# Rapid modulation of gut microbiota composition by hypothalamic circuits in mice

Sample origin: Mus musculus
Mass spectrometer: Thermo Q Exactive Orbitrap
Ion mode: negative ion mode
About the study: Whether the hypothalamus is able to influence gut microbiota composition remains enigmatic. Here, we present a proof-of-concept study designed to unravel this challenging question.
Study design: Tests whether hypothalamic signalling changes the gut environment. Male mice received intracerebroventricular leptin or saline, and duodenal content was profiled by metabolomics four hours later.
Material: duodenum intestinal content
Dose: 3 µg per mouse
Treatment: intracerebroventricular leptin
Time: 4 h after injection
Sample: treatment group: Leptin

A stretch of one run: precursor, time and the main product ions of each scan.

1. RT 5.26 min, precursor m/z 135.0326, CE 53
Product m/z I(rel) [%]
=======================
65.015      29
89.025      53
92.026      100
135.032     77

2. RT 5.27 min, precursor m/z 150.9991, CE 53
Product m/z I(rel) [%]
=======================
65.999      23
91.990      2
108.022     100
126.032     13
133.016     1

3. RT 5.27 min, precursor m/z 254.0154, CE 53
Product m/z I(rel) [%]
=======================
51.041      10
61.988      100
73.019      11
91.990      29
91.995      12
143.984     15

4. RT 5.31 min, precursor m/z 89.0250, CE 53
Product m/z I(rel) [%]
=======================
67.622      2
71.014      3
74.886      2
79.424      2
89.025      100

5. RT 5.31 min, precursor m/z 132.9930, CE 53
Product m/z I(rel) [%]
=======================
60.826      6
68.996      100
72.532      5
101.694     7
112.987     12

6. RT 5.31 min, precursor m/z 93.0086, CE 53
Product m/z I(rel) [%]
=======================
64.007      27
65.014      99
89.088      23
93.010      100

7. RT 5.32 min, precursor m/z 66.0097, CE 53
Product m/z I(rel) [%]
=======================
65.247      1
66.010      100

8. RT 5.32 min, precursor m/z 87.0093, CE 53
Product m/z I(rel) [%]
=======================
67.523      100

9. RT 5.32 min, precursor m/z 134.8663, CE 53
Product m/z I(rel) [%]
=======================
63.956      8
65.015      17
92.027      27
124.841     7
134.867     100

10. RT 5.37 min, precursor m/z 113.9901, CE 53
Product m/z I(rel) [%]
=======================
68.996      90
69.999      100
76.944      38
110.068     43

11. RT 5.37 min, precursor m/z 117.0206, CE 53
Product m/z I(rel) [%]
=======================
51.190      85
57.448      98
61.092      100

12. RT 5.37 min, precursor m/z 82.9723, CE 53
Product m/z I(rel) [%]
=======================
52.264      83
56.427      87
57.856      99
75.772      100

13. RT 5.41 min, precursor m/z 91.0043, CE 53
Product m/z I(rel) [%]
=======================
54.234      81
55.227      100
69.148      99
79.167      83

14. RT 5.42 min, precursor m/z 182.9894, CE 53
Product m/z I(rel) [%]
=======================
68.996      100
112.987     25

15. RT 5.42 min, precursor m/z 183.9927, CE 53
Product m/z I(rel) [%]
=======================
68.996      100
69.999      45
112.987     13
113.990     26

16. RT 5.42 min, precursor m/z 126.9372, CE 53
Product m/z I(rel) [%]
=======================
82.947      100
91.991      37
117.118     14

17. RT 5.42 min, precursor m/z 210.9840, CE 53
Product m/z I(rel) [%]
=======================
50.940      78
91.994      100
128.833     94
139.179     99

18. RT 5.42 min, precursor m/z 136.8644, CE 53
Product m/z I(rel) [%]
=======================
91.993      38
94.012      30
113.125     28
136.865     100

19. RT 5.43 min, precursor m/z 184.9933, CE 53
Product m/z I(rel) [%]
=======================
68.996      100
76.072      25
143.043     27
179.888     31

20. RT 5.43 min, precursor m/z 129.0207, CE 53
Product m/z I(rel) [%]
=======================
51.591      26
51.593      28
57.091      28
65.235      35
73.299      34
84.944      100
86.720      36
91.991      33
102.551     34

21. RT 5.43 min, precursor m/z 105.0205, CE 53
Product m/z I(rel) [%]
=======================
64.618      99
76.394      97
83.366      100

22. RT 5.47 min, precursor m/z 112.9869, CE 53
Product m/z I(rel) [%]
=======================
68.996      100
91.992      2
112.987     4

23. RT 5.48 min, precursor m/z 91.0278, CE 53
Product m/z I(rel) [%]
=======================
57.116      88
60.214      83
72.740      91
73.698      92
75.894      100

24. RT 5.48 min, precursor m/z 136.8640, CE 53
Product m/z I(rel) [%]
=======================
56.256      19
64.771      23
74.379      29
136.864     100

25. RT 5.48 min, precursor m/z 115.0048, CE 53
Product m/z I(rel) [%]
=======================
53.085      22
57.949      21
91.990      100
95.950      25

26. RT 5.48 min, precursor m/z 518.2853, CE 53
Product m/z I(rel) [%]
=======================
68.102      8
79.958      12
81.954      61
83.958      9
91.992      44
109.062     9
126.006     10
278.104     11
518.289     100

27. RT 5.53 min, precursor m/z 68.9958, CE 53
Product m/z I(rel) [%]
=======================
58.544      100

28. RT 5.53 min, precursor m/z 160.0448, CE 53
Product m/z I(rel) [%]
=======================
50.214      69
67.055      68
91.990      82
112.306     88
145.445     79
151.405     100

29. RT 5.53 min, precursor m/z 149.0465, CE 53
Product m/z I(rel) [%]
=======================
52.479      52
59.014      100
77.491      45
121.949     69
136.226     59

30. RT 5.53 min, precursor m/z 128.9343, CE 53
Product m/z I(rel) [%]
=======================
84.944      100
91.992      53
106.026     43
113.869     35

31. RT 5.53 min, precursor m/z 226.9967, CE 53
Product m/z I(rel) [%]
=======================
53.962      41
91.990      100
96.066      54
193.767     60
211.762     49

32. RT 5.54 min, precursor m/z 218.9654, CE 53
Product m/z I(rel) [%]
=======================
50.537      76
51.633      72
55.751      100
75.556      91

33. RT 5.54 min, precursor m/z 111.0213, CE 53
Product m/z I(rel) [%]
=======================
58.538      37
63.779      36
86.702      51
91.784      50
91.991      100
108.413     43

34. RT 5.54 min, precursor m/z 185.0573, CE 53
Product m/z I(rel) [%]
=======================
56.953      49
66.980      50
68.996      100
85.984      44
91.989      66
91.994      69
123.960     54
162.130     51

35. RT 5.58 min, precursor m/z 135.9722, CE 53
Product m/z I(rel) [%]
=======================
52.052      10
54.602      9
56.180      9
69.625      11
80.966      26
82.510      10
98.713      11
100.227     10
106.502     10
135.972     100

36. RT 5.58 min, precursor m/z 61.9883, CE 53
Product m/z I(rel) [%]
=======================
61.988      100

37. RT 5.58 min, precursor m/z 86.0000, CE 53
Product m/z I(rel) [%]
=======================
52.081      10
55.432      10
56.396      13
61.830      12
82.504      12
86.000      100

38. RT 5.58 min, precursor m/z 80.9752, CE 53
Product m/z I(rel) [%]
=======================
50.829      98
56.425      76
58.522      83
66.403      81
68.152      100

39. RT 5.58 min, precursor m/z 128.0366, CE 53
Product m/z I(rel) [%]
=======================
51.054      33
51.565      28
57.057      27
59.485      30
63.108      43
71.313      31
86.125      32
119.285     40
128.037     100

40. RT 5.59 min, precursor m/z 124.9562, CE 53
Product m/z I(rel) [%]
=======================
57.374      9
80.473      9
86.542      9
91.991      47
96.961      100

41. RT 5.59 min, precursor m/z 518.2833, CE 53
Product m/z I(rel) [%]
=======================
79.958      30
81.954      85
81.962      11
82.962      14
439.297     9
492.485     10
518.287     100

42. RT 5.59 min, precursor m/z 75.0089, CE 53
Product m/z I(rel) [%]
=======================
54.848      30
64.457      25
67.696      24
70.117      22
70.486      26
71.490      26
75.009      100

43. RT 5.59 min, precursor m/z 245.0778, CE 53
Product m/z I(rel) [%]
=======================
53.576      77
54.693      73
65.340      71
66.102      93
77.542      89
79.134      86
87.057      100
94.060      85
118.593     94

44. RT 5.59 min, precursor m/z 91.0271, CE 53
Product m/z I(rel) [%]
=======================
50.371      100
56.722      78

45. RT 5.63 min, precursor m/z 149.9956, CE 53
Product m/z I(rel) [%]
=======================
55.895      23
60.993      26
106.006     46
109.884     26
149.996     100

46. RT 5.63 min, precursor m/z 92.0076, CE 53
Product m/z I(rel) [%]
=======================
50.611      100
50.927      82

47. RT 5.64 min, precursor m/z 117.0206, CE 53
Product m/z I(rel) [%]
=======================
54.941      7
73.030      100
99.010      9
101.880     10
117.020     19

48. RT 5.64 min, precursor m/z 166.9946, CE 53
Product m/z I(rel) [%]
=======================
59.064      20
68.996      100
117.872     26
126.610     24
126.639     25

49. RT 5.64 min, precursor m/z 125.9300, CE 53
Product m/z I(rel) [%]
=======================
61.792      33
65.469      37
66.685      35
78.362      41
87.294      37
91.991      54
125.930     100

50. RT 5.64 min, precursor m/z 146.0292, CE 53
Product m/z I(rel) [%]
=======================
55.239      55
57.591      69
77.079      69
78.938      74
87.867      100

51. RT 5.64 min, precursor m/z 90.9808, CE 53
Product m/z I(rel) [%]
=======================
50.774      82
60.667      100
71.204      100

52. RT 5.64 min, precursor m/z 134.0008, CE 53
Product m/z I(rel) [%]
=======================
64.980      24
91.988      69
91.994      100

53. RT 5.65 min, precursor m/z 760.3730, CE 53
Product m/z I(rel) [%]
=======================
58.055      13
79.958      100
80.966      14
91.989      76
514.282     77
552.801     22

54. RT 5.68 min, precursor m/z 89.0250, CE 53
Product m/z I(rel) [%]
=======================
50.378      3
51.082      3
54.446      3
63.501      4
78.927      3
89.025      100

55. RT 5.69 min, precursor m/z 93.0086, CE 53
Product m/z I(rel) [%]
=======================
64.007      52
65.015      82
93.010      100

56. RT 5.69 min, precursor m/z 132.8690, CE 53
Product m/z I(rel) [%]
=======================
68.996      100
85.875      10
107.983     11
112.987     21
132.869     80

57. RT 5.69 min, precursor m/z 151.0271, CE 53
Product m/z I(rel) [%]
=======================
51.246      62
56.532      57
63.465      60
108.022     100

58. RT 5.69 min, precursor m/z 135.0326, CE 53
Product m/z I(rel) [%]
=======================
65.014      20
91.992      100
92.026      44
135.032     29

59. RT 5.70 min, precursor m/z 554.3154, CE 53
Product m/z I(rel) [%]
=======================
52.024      11
79.958      100
351.013     16
554.319     74

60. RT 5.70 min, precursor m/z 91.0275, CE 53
Product m/z I(rel) [%]
=======================
54.032      100
68.786      97
